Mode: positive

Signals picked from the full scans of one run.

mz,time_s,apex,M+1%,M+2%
592.568,250,3.4e1,-,-
1152.189,250,2.9e1,-,-
310.024,250,2.7e1,-,-
664.029,250,5.1e1,-,-
586.227,251,2.1e1,-,-
613.096,251,2.0e1,-,-
579.136,252,2.5e1,-,-
199.058,252,2.1e1,-,-
141.963,252,3.4e1,-,-
186.957,253,2.5e1,-,-
373.226,253,2.1e1,-,-
757.155,253,4.6e1,-,-
177.054,253,2.6e1,-,-
130.970,254,4.3e1,-,-
593.108,254,3.4e1,-,-
186.952,254,2.5e1,-,-
619.083,256,4.4e1,-,-
646.028,257,1.9e1,-,-
579.145,257,1.5e1,-,-
651.049,257,4.4e1,-,-
1213.178,258,4.1e1,-,-
1060.408,258,3.6e1,-,-
346.214,258,2.9e1,-,-
325.028,258,1.9e1,-,-
552.271,258,5.4e1,-,-
577.119,259,4.1e1,-,-
540.163,259,2.0e1,-,-
158.004,260,3.4e1,-,-
130.971,261,4.2e1,-,-
816.166,261,2.2e1,-,-
609.248,261,2.0e1,-,-
141.958,261,2.3e1,-,-
608.906,261,2.0e1,-,-
114.974,261,1.4e1,-,-
741.146,262,6.9e1,-,-
128.954,262,4.1e1,-,-
355.088,263,2.7e1,-,-
755.117,263,6.3e1,-,-
771.128,264,5.7e1,-,-
594.101,264,1.4e1,-,-
1543.250,264,4.8e1,-,-
1573.269,265,4.7e1,-,-
840.042,265,3.5e1,-,-
316.209,265,2.3e1,-,-
841.050,265,5.3e1,-,-
801.112,265,4.7e1,-,-
1464.149,265,4.1e1,115,-
786.686,265,2.9e1,-,-
1273.171,265,2.8e1,-,-
1413.252,265,2.5e1,-,-
340.029,265,2.1e1,-,-
647.104,266,7.1e1,-,-
801.123,266,5.1e1,-,-
663.072,266,3.7e1,-,-
421.036,266,1.8e1,-,-
559.010,266,1.7e1,-,-
829.114,266,1.6e1,-,-
752.980,266,1.7e1,-,-
804.041,267,2.7e1,-,-
155.034,267,1.6e1,-,-
804.358,268,2.4e1,-,-
737.346,268,4.5e1,-,-
737.024,269,6.5e1,-,-
130.013,269,1.4e1,-,-
536.185,270,5.5e1,-,-
789.136,270,2.0e1,-,-
374.207,270,5.6e1,-,-
331.067,271,2.2e1,-,-
778.037,271,1.9e1,-,-
565.120,271,5.0e1,-,-
777.010,271,3.0e1,-,-
593.115,272,8.0e1,27,-
147.046,273,2.0e1,-,-
771.971,274,3.0e1,-,-
609.139,274,5.7e1,-,-
130.968,274,4.9e1,-,-
186.954,274,3.1e1,-,-
344.241,275,2.6e1,-,-
102.017,275,1.9e1,-,-
579.131,276,5.5e1,-,-
756.270,276,2.5e1,-,-
130.014,276,1.8e1,-,-
577.110,276,5.7e1,-,-
158.005,276,3.3e1,-,-
481.192,277,3.9e1,-,-
163.134,277,3.4e1,-,-
370.224,278,7.4e1,-,-
756.252,278,2.2e1,-,-
639.104,278,7.3e1,-,-
554.170,278,2.7e1,-,-
358.126,279,7.4e1,-,-
565.116,279,3.0e1,-,-
625.117,280,4.1e1,-,-
313.130,281,4.3e1,-,-
112.017,282,1.4e1,-,-
557.125,283,4.4e1,-,-
169.974,283,1.4e1,-,-
287.041,284,8.1e1,-,-
950.038,284,3.0e1,-,-
735.837,284,2.5e1,-,-
735.858,284,3.7e1,-,-
547.998,284,2.9e1,-,-
344.233,285,4.8e1,-,-
549.116,285,1.6e1,-,-
624.249,285,1.5e1,-,-
478.080,286,4.3e1,-,-
322.048,286,3.4e1,-,-
128.954,286,4.3e1,-,-
154.992,286,1.4e1,-,-
801.162,287,7.0e1,-,-
787.126,287,3.1e1,-,-
578.112,287,2.9e1,-,-
596.129,288,4.1e1,-,-
158.006,288,2.4e1,-,-
110.020,288,1.4e1,-,-
186.952,289,2.9e1,-,-
207.061,290,6.0e1,-,-
758.623,290,4.9e1,-,-
823.139,290,8.3e1,-,-
147.045,290,7.2e1,-,-
855.071,290,7.0e1,36,-
1655.179,290,2.4e1,-,-
177.053,291,6.8e1,-,-
678.041,291,3.7e1,-,-
1625.166,291,3.5e1,-,-
428.049,291,3.0e1,-,-
833.147,291,4.0e1,-,-
779.098,291,3.2e1,-,-
809.560,291,2.1e1,-,-
763.128,292,4.1e1,-,-
813.112,292,3.6e1,66,-
333.062,292,2.6e1,-,-
795.061,292,5.7e1,-,-
782.603,292,3.0e1,-,-
828.077,292,1.9e1,-,-
624.232,293,5.6e1,-,-
1594.187,293,5.6e1,118,65
648.023,293,2.8e1,-,-
1256.093,293,1.9e1,-,-
797.589,293,4.3e1,-,-
413.041,293,4.2e1,39,-
649.035,293,3.9e1,-,-
729.626,294,1.6e1,-,-
596.115,295,4.3e1,-,-
102.015,295,1.4e1,-,-
301.058,296,8.0e1,-,-
851.190,296,3.7e1,-,-
469.003,296,1.5e1,-,-
154.994,296,1.4e1,-,-
111.986,297,1.6e1,-,-
567.128,297,6.2e1,-,-
581.115,298,5.9e1,-,-
130.970,298,5.0e1,-,-
355.101,298,5.1e1,-,-
182.186,299,8.1e1,-,-
700.129,300,8.4e1,-,-
596.122,300,4.1e1,-,-
158.003,300,4.1e1,-,-
671.136,300,8.0e1,47,-
624.237,300,4.5e1,-,-
510.199,301,6.1e1,-,-
189.090,301,3.9e1,-,-
565.113,302,6.0e1,-,-
209.149,302,5.7e1,-,-
661.121,302,3.3e1,-,-
1330.157,302,2.6e1,-,-
701.119,302,7.6e1,-,-
823.717,302,1.3e1,-,-
561.127,303,2.2e1,-,-
102.018,303,1.9e1,-,-
655.136,303,8.4e1,-,-
787.163,303,1.8e1,-,-
341.122,303,1.6e1,-,-
130.011,304,1.4e1,-,-
594.226,306,6.4e1,-,-
111.992,306,1.7e1,-,-
839.004,306,4.4e1,-,-
442.198,306,4.2e1,-,-
401.129,306,1.9e1,-,-
838.658,307,5.4e1,-,-
351.054,307,2.0e1,-,-
177.049,307,1.9e1,-,-
552.216,307,5.2e1,-,-
191.141,308,1.8e1,-,-
597.119,308,2.1e1,-,-
112.021,309,2.5e1,-,-
113.968,309,5.4e1,-,-
825.057,309,1.8e1,-,-
799.107,310,7.2e1,51,-
1008.677,310,1.7e1,-,-
158.003,311,3.3e1,-,-
607.126,311,2.8e1,-,-
588.273,311,3.0e1,-,-
141.961,312,4.1e1,-,-
102.020,312,1.8e1,-,-
550.207,313,4.1e1,-,-
351.052,314,2.6e1,-,-
263.958,314,2.5e1,-,-
105.038,314,3.7e1,-,-
796.237,314,3.3e1,-,-
